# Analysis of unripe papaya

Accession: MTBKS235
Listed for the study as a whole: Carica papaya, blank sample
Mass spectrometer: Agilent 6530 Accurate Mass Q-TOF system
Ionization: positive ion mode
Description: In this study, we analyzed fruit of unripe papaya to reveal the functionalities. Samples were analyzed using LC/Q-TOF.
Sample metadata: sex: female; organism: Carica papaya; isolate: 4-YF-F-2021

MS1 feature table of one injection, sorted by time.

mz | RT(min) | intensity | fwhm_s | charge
352.305 | 36.37 | 2.1e3 | 35 | -
228.198 | 36.37 | 1.4e3 | 2 | -
193.141 | 36.37 | 1.3e3 | 3 | -
424.354 | 36.37 | 1.2e3 | 3 | -
102.086 | 36.38 | 1.2e3 | 4 | -
246.241 | 36.38 | 1.2e3 | 10 | -
584.471 | 36.39 | 2.7e3 | 8 | -
115.085 | 36.39 | 1.6e3 | 9 | -
528.411 | 36.40 | 2.4e3 | 110 | -
408.362 | 36.42 | 1.3e3 | 4 | -
158.964 | 36.42 | 1.6e3 | 3 | -
228.194 | 36.43 | 1.5e3 | 5 | -
660.492 | 36.44 | 1.3e3 | 10 | -
364.341 | 36.44 | 1.3e3 | 5 | -
694.140 | 36.45 | 2.0e3 | 21 | -
380.335 | 36.45 | 1.2e3 | 20 | -
158.081 | 36.45 | 1.2e3 | 12 | -
748.038 | 36.45 | 1.8e3 | 21 | -
660.492 | 36.47 | 1.4e3 | 5 | -
424.359 | 36.50 | 1.3e3 | 7 | -
403.233 | 36.50 | 1.6e3 | 15 | -
420.319 | 36.50 | 1.5e3 | 26 | -
541.450 | 36.50 | 1.4e3 | 6 | -
193.142 | 36.52 | 1.5e3 | 5 | -
554.174 | 36.52 | 1.3e3 | 5 | -
218.210 | 36.54 | 1.7e3 | 17 | -
336.307 | 36.55 | 1.2e3 | 4 | -
408.307 | 36.56 | 1.7e3 | 1 | -
239.128 | 36.59 | 2.3e3 | 17 | -
468.392 | 36.59 | 1.2e3 | 6 | -
228.198 | 36.59 | 1.9e3 | 4 | -
246.242 | 36.59 | 1.4e3 | 18 | -
660.491 | 36.62 | 1.2e3 | 16 | -
244.192 | 36.64 | 1.4e3 | 5 | -
424.283 | 36.65 | 1.3e3 | 11 | -
227.177 | 36.66 | 1.4e3 | 5 | -
419.316 | 36.66 | 2.4e3 | 13 | -
408.309 | 36.66 | 2.1e3 | 7 | -
239.129 | 36.66 | 2.1e3 | 28 | -
486.389 | 36.67 | 1.9e3 | 8 | 1
193.144 | 36.68 | 1.2e3 | 11 | -
244.190 | 36.71 | 1.5e3 | 1 | -
391.282 | 36.73 | 2.0e3 | 11 | -
391.334 | 36.73 | 1.7e3 | 7 | -
308.278 | 36.73 | 1.3e3 | 8 | -
694.141 | 36.74 | 2.1e3 | 21 | -
496.418 | 36.74 | 1.2e3 | 10 | -
696.646 | 36.75 | 1.3e3 | 6 | -
409.365 | 36.76 | 1.3e3 | 5 | -
424.285 | 36.76 | 1.3e3 | 2 | -
616.469 | 36.77 | 1.4e3 | 2 | -
380.336 | 36.77 | 1.2e3 | 7 | -
347.315 | 36.79 | 1.8e3 | 8 | -
142.097 | 36.79 | 1.2e3 | 10 | -
440.361 | 36.79 | 2.3e3 | 4 | -
408.363 | 36.81 | 2.5e3 | 4 | -
228.194 | 36.81 | 1.4e3 | 3 | -
274.273 | 36.82 | 2.1e3 | 4 | -
218.212 | 36.82 | 1.8e3 | 7 | -
748.036 | 36.82 | 1.7e3 | 21 | -
158.963 | 36.82 | 1.5e3 | 8 | -
239.126 | 36.82 | 1.8e3 | 2 | -
328.319 | 36.83 | 1.4e3 | 7 | -
403.234 | 36.85 | 1.2e3 | 7 | -
408.307 | 36.86 | 1.9e3 | 2 | -
424.278 | 36.87 | 1.3e3 | 3 | -
246.241 | 36.89 | 1.3e3 | 5 | -
308.278 | 36.89 | 1.3e3 | 10 | -
436.350 | 36.89 | 2.1e3 | 7 | -
473.302 | 36.89 | 1.8e3 | 8 | -
158.963 | 36.90 | 1.3e3 | 4 | -
457.328 | 36.90 | 2.6e3 | 7 | 1
391.287 | 36.91 | 1.7e3 | 3 | -
399.327 | 36.91 | 1.4e3 | 8 | -
424.362 | 36.91 | 1.2e3 | 3 | -
399.322 | 36.91 | 1.4e3 | 3 | -
364.341 | 36.91 | 1.2e3 | 2 | -
418.339 | 36.92 | 2.6e3 | 7 | -
504.388 | 36.93 | 1.4e3 | 10 | -
610.184 | 36.93 | 1.2e3 | 19 | -
419.319 | 36.94 | 2.6e3 | 5 | -
380.334 | 36.94 | 1.2e3 | 21 | -
193.143 | 36.94 | 1.2e3 | 3 | -
694.140 | 36.95 | 2.1e3 | 21 | -
748.037 | 36.96 | 1.5e3 | 8 | -
486.389 | 36.98 | 1.7e3 | 9 | -
660.489 | 36.98 | 1.3e3 | 12 | -
408.309 | 36.99 | 2.0e3 | 2 | -
218.211 | 36.99 | 1.7e3 | 14 | -
424.282 | 36.99 | 1.4e3 | 15 | -
102.080 | 37.00 | 1.2e3 | 6 | -
391.289 | 37.01 | 1.4e3 | 2 | -
424.359 | 37.01 | 1.3e3 | 3 | -
408.307 | 37.02 | 2.1e3 | 3 | -
158.965 | 37.04 | 1.2e3 | 6 | -
408.362 | 37.06 | 1.4e3 | 3 | -
246.240 | 37.09 | 1.5e3 | 10 | -
408.362 | 37.11 | 1.3e3 | 1 | -
396.331 | 37.11 | 2.3e3 | 21 | -
408.306 | 37.13 | 1.9e3 | 3 | -
424.358 | 37.13 | 1.2e3 | 9 | -
246.242 | 37.15 | 1.4e3 | 5 | -
408.307 | 37.17 | 1.7e3 | 2 | -
572.436 | 37.18 | 2.2e3 | 24 | -
158.964 | 37.18 | 1.5e3 | 8 | -
748.038 | 37.18 | 1.6e3 | 12 | -
274.273 | 37.18 | 2.0e3 | 21 | -
218.210 | 37.19 | 1.8e3 | 2 | -
435.345 | 37.20 | 1.4e3 | 12 | -
660.486 | 37.20 | 1.4e3 | 7 | -
588.404 | 37.20 | 1.2e3 | 4 | -
352.306 | 37.20 | 1.9e3 | 37 | -
239.128 | 37.22 | 2.3e3 | 10 | -
419.316 | 37.22 | 2.1e3 | 29 | -
380.336 | 37.22 | 1.3e3 | 11 | -
403.233 | 37.23 | 1.5e3 | 8 | -
488.393 | 37.24 | 1.4e3 | 24 | -
239.130 | 37.25 | 2.1e3 | 7 | -
163.075 | 37.25 | 2.1e3 | 55 | -
748.038 | 37.25 | 1.5e3 | 4 | -
408.309 | 37.25 | 1.9e3 | 4 | -
424.355 | 37.27 | 1.2e3 | 7 | -
427.376 | 37.28 | 2.4e3 | 67 | -
246.240 | 37.28 | 1.2e3 | 6 | -
130.157 | 37.28 | 1.8e3 | 3 | -
924.012 | 37.29 | 2.2e3 | 8 | -
440.357 | 37.30 | 2.9e3 | 44 | 1
158.080 | 37.30 | 1.3e3 | 5 | -
660.489 | 37.30 | 1.2e3 | 9 | -
396.330 | 37.30 | 2.8e3 | 11 | -
572.435 | 37.31 | 2.0e3 | 16 | -
424.279 | 37.31 | 1.3e3 | 3 | -
239.128 | 37.32 | 2.2e3 | 11 | -
352.307 | 37.32 | 1.6e3 | 5 | -
226.179 | 37.35 | 1.5e3 | 5 | -
468.390 | 37.35 | 1.2e3 | 18 | -
391.285 | 37.36 | 1.9e3 | 29 | -
424.360 | 37.36 | 1.3e3 | 8 | -
246.243 | 37.37 | 1.2e3 | 10 | -
352.303 | 37.37 | 1.5e3 | 1 | -
228.197 | 37.40 | 1.2e3 | 3 | -
142.098 | 37.40 | 1.3e3 | 19 | -
226.180 | 37.41 | 1.4e3 | 24 | -
408.312 | 37.41 | 2.0e3 | 9 | -
239.131 | 37.41 | 1.4e3 | 2 | -
228.195 | 37.42 | 1.7e3 | 4 | -
391.289 | 37.45 | 1.6e3 | 3 | -
218.210 | 37.46 | 1.8e3 | 6 | -
158.963 | 37.46 | 1.7e3 | 12 | -
518.406 | 37.47 | 2.2e3 | 7 | -
408.308 | 37.47 | 1.6e3 | 7 | -
408.314 | 37.48 | 1.7e3 | 2 | -
352.306 | 37.48 | 1.6e3 | 8 | -
239.129 | 37.49 | 1.9e3 | 16 | -
408.309 | 37.50 | 1.8e3 | 1 | -
403.232 | 37.50 | 1.4e3 | 10 | -
246.241 | 37.51 | 1.3e3 | 11 | -
274.273 | 37.52 | 1.8e3 | 21 | -
228.198 | 37.52 | 1.4e3 | 3 | -
218.210 | 37.53 | 1.9e3 | 7 | -
408.315 | 37.54 | 2.0e3 | 3 | -
518.407 | 37.54 | 1.4e3 | 2 | -
193.143 | 37.55 | 1.3e3 | 15 | -
308.279 | 37.55 | 1.2e3 | 23 | -
694.140 | 37.56 | 2.1e3 | 21 | -
408.308 | 37.56 | 2.0e3 | 2 | -
572.438 | 37.56 | 2.0e3 | 1 | -
391.284 | 37.59 | 1.6e3 | 15 | -
460.362 | 37.59 | 1.6e3 | 9 | -
218.209 | 37.61 | 1.7e3 | 4 | -
352.306 | 37.61 | 1.6e3 | 10 | -
246.240 | 37.64 | 1.2e3 | 8 | -
408.309 | 37.66 | 1.6e3 | 4 | -
396.331 | 37.66 | 2.7e3 | 101 | -
142.098 | 37.67 | 1.5e3 | 9 | -
352.308 | 37.69 | 1.4e3 | 5 | -
660.490 | 37.71 | 1.5e3 | 32 | -
468.382 | 37.72 | 1.2e3 | 2 | -
424.359 | 37.73 | 1.4e3 | 14 | -
528.410 | 37.74 | 2.0e3 | 26 | -
158.964 | 37.76 | 1.5e3 | 13 | -
228.196 | 37.79 | 1.8e3 | 4 | -
246.242 | 37.80 | 1.2e3 | 4 | -
239.126 | 37.80 | 2.2e3 | 1 | -
408.313 | 37.80 | 1.8e3 | 6 | -
694.140 | 37.81 | 2.3e3 | 21 | -
163.075 | 37.81 | 2.0e3 | 47 | -
393.210 | 37.81 | 1.2e3 | 3 | -
748.037 | 37.81 | 1.8e3 | 21 | -
239.128 | 37.82 | 1.9e3 | 5 | -
393.204 | 37.86 | 1.2e3 | 7 | -
572.437 | 37.86 | 1.8e3 | 6 | -
218.211 | 37.87 | 1.8e3 | 21 | -
408.314 | 37.88 | 1.5e3 | 2 | -
158.963 | 37.89 | 1.3e3 | 4 | -
424.280 | 37.89 | 1.2e3 | 5 | -
246.246 | 37.90 | 1.3e3 | 2 | -
506.365 | 37.90 | 1.3e3 | 2 | -
226.180 | 37.91 | 1.2e3 | 5 | -
274.273 | 37.93 | 1.9e3 | 21 | -
239.128 | 37.93 | 1.6e3 | 4 | -
228.194 | 37.93 | 1.3e3 | 3 | -
142.098 | 37.99 | 1.8e3 | 32 | -
274.274 | 37.99 | 1.9e3 | 18 | -
239.132 | 37.99 | 1.4e3 | 2 | -
656.509 | 38.01 | 1.9e3 | 19 | -
239.127 | 38.02 | 1.7e3 | 2 | -
440.357 | 38.02 | 2.2e3 | 7 | -
193.143 | 38.02 | 1.2e3 | 25 | -
427.377 | 38.03 | 1.9e3 | 14 | -
239.129 | 38.03 | 1.8e3 | 6 | -
352.305 | 38.05 | 1.9e3 | 44 | -
572.433 | 38.05 | 2.3e3 | 48 | 1
368.423 | 38.05 | 1.9e3 | 18 | -
408.310 | 38.06 | 2.1e3 | 12 | -
246.240 | 38.08 | 1.2e3 | 7 | -
528.413 | 38.09 | 2.0e3 | 3 | -
528.407 | 38.12 | 2.1e3 | 5 | -
228.196 | 38.13 | 1.2e3 | 12 | -
924.014 | 38.14 | 2.4e3 | 21 | -
391.285 | 38.14 | 1.7e3 | 9 | -
246.243 | 38.14 | 1.3e3 | 14 | -
419.317 | 38.15 | 1.2e3 | 14 | -
616.462 | 38.19 | 2.1e3 | 110 | -
468.384 | 38.19 | 1.2e3 | 3 | -
694.140 | 38.21 | 2.0e3 | 21 | -
427.376 | 38.21 | 1.9e3 | 28 | -
408.310 | 38.22 | 2.0e3 | 6 | -
391.289 | 38.23 | 1.6e3 | 2 | -
368.423 | 38.23 | 1.6e3 | 16 | -
424.356 | 38.24 | 1.2e3 | 7 | -
239.129 | 38.25 | 1.8e3 | 22 | -
748.037 | 38.26 | 1.7e3 | 21 | -
359.315 | 38.28 | 1.6e3 | 8 | -
391.285 | 38.29 | 1.7e3 | 3 | -
274.273 | 38.30 | 2.4e3 | 2 | -
228.199 | 38.30 | 1.2e3 | 1 | -
399.322 | 38.30 | 1.3e3 | 1 | -
616.458 | 38.31 | 2.3e3 | 17 | -
528.410 | 38.31 | 1.9e3 | 10 | -
391.284 | 38.31 | 1.6e3 | 28 | -
417.337 | 38.32 | 1.4e3 | 11 | -
274.271 | 38.37 | 1.8e3 | 3 | -
218.211 | 38.37 | 1.7e3 | 4 | -
193.142 | 38.37 | 1.2e3 | 2 | -
924.015 | 38.38 | 2.1e3 | 7 | -
246.241 | 38.38 | 1.2e3 | 11 | -
408.308 | 38.39 | 1.9e3 | 5 | -
440.357 | 38.41 | 2.2e3 | 33 | -
163.075 | 38.42 | 1.7e3 | 6 | -
408.313 | 38.50 | 1.9e3 | 6 | -
924.016 | 38.50 | 1.9e3 | 6 | -
115.088 | 38.52 | 1.4e3 | 2 | -
408.310 | 38.53 | 2.0e3 | 2 | -
239.130 | 38.55 | 1.6e3 | 2 | -
246.242 | 38.57 | 1.5e3 | 10 | -
239.128 | 38.58 | 1.5e3 | 5 | -
506.369 | 38.60 | 1.2e3 | 3 | -
352.308 | 38.60 | 1.5e3 | 4 | -
163.075 | 38.60 | 1.7e3 | 11 | -
424.283 | 38.60 | 1.3e3 | 9 | -
748.037 | 38.64 | 1.6e3 | 21 | -
528.408 | 38.65 | 1.8e3 | 9 | -
163.077 | 38.65 | 1.6e3 | 2 | -
427.377 | 38.66 | 1.9e3 | 3 | -
158.963 | 38.66 | 1.6e3 | 21 | -
239.132 | 38.67 | 1.5e3 | 4 | -
239.128 | 38.71 | 1.8e3 | 15 | -
158.964 | 38.72 | 1.4e3 | 6 | -
924.016 | 38.72 | 1.9e3 | 2 | -
488.394 | 38.72 | 1.7e3 | 20 | -
572.429 | 38.72 | 1.6e3 | 3 | -
246.244 | 38.74 | 1.2e3 | 4 | -
274.273 | 38.75 | 1.9e3 | 6 | -
142.099 | 38.75 | 1.6e3 | 8 | -
424.283 | 38.78 | 1.2e3 | 6 | -
391.284 | 38.79 | 1.8e3 | 9 | -
408.311 | 38.80 | 1.9e3 | 10 | -
246.242 | 38.80 | 1.5e3 | 13 | -
352.306 | 38.81 | 1.5e3 | 35 | -
163.074 | 38.84 | 1.6e3 | 35 | -
924.014 | 38.88 | 2.7e3 | 19 | -
274.273 | 38.90 | 2.3e3 | 15 | -
424.284 | 38.90 | 1.2e3 | 2 | -
368.424 | 38.90 | 1.3e3 | 18 | -
218.211 | 38.92 | 2.1e3 | 21 | -
408.310 | 38.93 | 1.9e3 | 9 | -
440.357 | 38.94 | 2.1e3 | 24 | -
572.434 | 38.95 | 2.4e3 | 67 | -
246.240 | 38.96 | 1.3e3 | 5 | -
141.113 | 38.98 | 1.2e3 | 4 | -
158.964 | 38.99 | 1.5e3 | 10 | -
694.141 | 39.02 | 2.1e3 | 21 | 1
748.037 | 39.02 | 1.7e3 | 21 | -
408.313 | 39.03 | 1.6e3 | 1 | -
748.038 | 39.06 | 1.7e3 | 15 | -
528.410 | 39.07 | 2.3e3 | 42 | -
688.497 | 39.07 | 1.2e3 | 2 | -
484.384 | 39.08 | 2.5e3 | 125 | -
396.331 | 39.08 | 2.1e3 | 24 | -
924.014 | 39.08 | 2.0e3 | 21 | -
239.128 | 39.09 | 1.7e3 | 5 | -
408.310 | 39.09 | 1.7e3 | 5 | -
688.504 | 39.10 | 1.2e3 | 5 | -
391.284 | 39.11 | 1.5e3 | 16 | -
158.963 | 39.13 | 1.4e3 | 20 | -
239.131 | 39.13 | 1.4e3 | 4 | -
660.491 | 39.18 | 1.2e3 | 5 | -
424.282 | 39.20 | 1.5e3 | 6 | -
408.310 | 39.21 | 1.8e3 | 6 | -
616.464 | 39.23 | 1.4e3 | 14 | -
246.242 | 39.23 | 1.5e3 | 14 | -
440.357 | 39.25 | 2.4e3 | 65 | -
163.075 | 39.26 | 1.5e3 | 17 | -
352.304 | 39.28 | 1.4e3 | 4 | -
239.127 | 39.28 | 1.5e3 | 2 | -
427.377 | 39.29 | 2.0e3 | 17 | -
218.211 | 39.31 | 2.2e3 | 21 | -
239.129 | 39.32 | 1.4e3 | 9 | -
391.281 | 39.33 | 1.5e3 | 3 | -
274.272 | 39.35 | 2.2e3 | 8 | -
694.141 | 39.35 | 2.2e3 | 21 | -
408.310 | 39.38 | 1.8e3 | 8 | -
748.040 | 39.38 | 1.6e3 | 7 | -
352.306 | 39.39 | 1.3e3 | 7 | -
352.307 | 39.43 | 1.4e3 | 4 | -
408.310 | 39.45 | 1.8e3 | 6 | -
246.243 | 39.48 | 1.4e3 | 9 | -
391.284 | 39.49 | 1.6e3 | 23 | -
524.450 | 39.50 | 1.2e3 | 9 | -
218.210 | 39.51 | 1.7e3 | 7 | -
218.212 | 39.52 | 1.7e3 | 11 | -
502.407 | 39.53 | 1.7e3 | 9 | -
239.130 | 39.55 | 1.4e3 | 9 | -
480.422 | 39.57 | 1.8e3 | 6 | -
480.426 | 39.58 | 1.6e3 | 4 | -
528.410 | 39.62 | 2.0e3 | 102 | -
436.396 | 39.64 | 1.3e3 | 6 | -
748.038 | 39.65 | 1.6e3 | 21 | -
616.464 | 39.65 | 1.5e3 | 6 | -
352.305 | 39.65 | 1.4e3 | 20 | -
246.239 | 39.66 | 1.2e3 | 2 | -
246.243 | 39.67 | 1.3e3 | 8 | -
239.129 | 39.69 | 1.6e3 | 8 | -
218.210 | 39.74 | 1.7e3 | 5 | -
246.240 | 39.76 | 1.3e3 | 2 | -
141.113 | 39.77 | 1.2e3 | 8 | -
396.331 | 39.80 | 2.3e3 | 43 | -
274.273 | 39.82 | 2.0e3 | 4 | -
694.141 | 39.82 | 2.3e3 | 21 | -
158.964 | 39.84 | 1.5e3 | 21 | -
163.074 | 39.87 | 1.5e3 | 23 | -
239.129 | 39.92 | 1.4e3 | 4 | -
924.015 | 39.92 | 2.3e3 | 21 | -
274.273 | 39.92 | 1.8e3 | 11 | -
352.307 | 39.93 | 1.4e3 | 9 | -
572.435 | 39.94 | 1.7e3 | 27 | -
408.312 | 39.94 | 1.5e3 | 4 | -
427.377 | 39.97 | 2.1e3 | 26 | -
352.303 | 40.00 | 1.4e3 | 6 | -
616.463 | 40.03 | 1.5e3 | 23 | -
239.131 | 40.04 | 1.4e3 | 4 | -
352.308 | 40.09 | 1.6e3 | 5 | -
239.129 | 40.09 | 1.4e3 | 17 | -
218.210 | 40.09 | 1.9e3 | 4 | -
274.272 | 40.09 | 1.7e3 | 4 | -
246.243 | 40.09 | 1.2e3 | 5 | -
408.309 | 40.11 | 1.8e3 | 21 | -
748.037 | 40.14 | 1.6e3 | 21 | -
352.302 | 40.15 | 1.5e3 | 4 | -
694.141 | 40.17 | 2.3e3 | 15 | 1
163.075 | 40.17 | 1.8e3 | 16 | -
924.014 | 40.18 | 2.2e3 | 12 | -
440.359 | 40.19 | 1.7e3 | 2 | -
484.383 | 40.22 | 2.2e3 | 16 | -
246.240 | 40.22 | 1.5e3 | 3 | -
230.246 | 40.23 | 1.2e3 | 4 | -
440.357 | 40.23 | 2.0e3 | 23 | -
660.491 | 40.23 | 1.2e3 | 9 | -
408.310 | 40.26 | 1.8e3 | 13 | -
239.128 | 40.27 | 1.9e3 | 2 | -
274.272 | 40.29 | 1.8e3 | 8 | -
371.315 | 40.31 | 1.7e3 | 10 | -
572.436 | 40.36 | 1.6e3 | 21 | -
218.211 | 40.37 | 1.7e3 | 15 | -
748.038 | 40.39 | 1.8e3 | 21 | -
352.305 | 40.40 | 1.6e3 | 10 | -
239.130 | 40.40 | 1.4e3 | 6 | -
484.386 | 40.41 | 1.9e3 | 1 | -
660.492 | 40.41 | 1.2e3 | 18 | -
115.086 | 40.41 | 2.3e3 | 62 | -
924.015 | 40.42 | 2.3e3 | 4 | -
408.307 | 40.42 | 1.7e3 | 2 | -
142.098 | 40.45 | 1.5e3 | 7 | -
279.159 | 40.46 | 2.0e3 | 4 | -
393.292 | 40.46 | 2.0e3 | 4 | -
352.301 | 40.46 | 1.4e3 | 1 | -
167.034 | 40.48 | 1.4e3 | 2 | -
167.032 | 40.49 | 1.2e3 | 8 | -
694.140 | 40.50 | 1.8e3 | 5 | -
